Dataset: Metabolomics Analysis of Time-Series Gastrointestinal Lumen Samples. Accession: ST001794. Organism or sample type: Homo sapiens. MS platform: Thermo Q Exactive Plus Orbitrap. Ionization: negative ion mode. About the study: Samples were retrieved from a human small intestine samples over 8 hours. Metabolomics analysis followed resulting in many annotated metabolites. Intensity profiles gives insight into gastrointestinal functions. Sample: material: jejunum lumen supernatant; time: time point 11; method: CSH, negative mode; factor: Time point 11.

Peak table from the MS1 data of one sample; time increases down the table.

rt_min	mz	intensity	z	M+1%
0.42	157.0852	8.7e5	-	-
0.42	348.0705	5.3e5	-	-
0.42	305.0217	5.1e5	-	-
0.42	190.9970	3.3e5	-	-
0.42	246.0733	3.1e5	-	-
0.42	351.1647	3.0e5	-	-
0.42	211.0821	2.7e5	-	-
0.42	485.1433	2.4e5	-	-
0.42	127.0495	2.0e5	-	-
0.42	333.0599	2.0e5	-	-
0.42	190.0130	1.9e5	-	-
0.43	223.0185	6.9e5	-	-
0.43	153.0539	1.7e5	-	-
0.44	224.0373	3.5e5	-	-
0.44	116.0771	2.7e5	-	-
0.44	185.1166	2.1e5	-	-
0.44	285.1806	9.6e5	-	-
0.44	225.1591	7.9e5	-	-
0.44	378.1000	6.2e5	-	-
0.44	240.1340	5.6e5	-	-
0.44	116.0745	5.4e5	-	-
0.44	565.2994	5.3e5	-	-
0.44	156.9891	5.0e5	-	-
0.44	317.0649	4.8e5	-	-
0.44	243.1702	4.5e5	-	-
0.44	610.3572	3.5e5	-	-
0.44	199.1323	2.4e5	-	-
0.44	492.3119	2.4e5	-	-
0.44	423.0007	2.2e5	-	-
0.45	486.2777	1.7e5	-	-
0.45	493.3141	1.6e5	-	-
0.45	470.2852	1.2e5	-	-
0.46	511.2998	1.0e6	-	-
0.46	784.3883	8.5e5	1	41
0.46	580.2898	8.1e5	1	48
0.46	919.6002	6.7e5	-	-
0.46	124.5744	6.4e5	-	-
0.46	548.2300	5.5e5	-	-
0.46	498.4979	4.4e5	-	-
0.46	327.2161	3.6e5	-	-
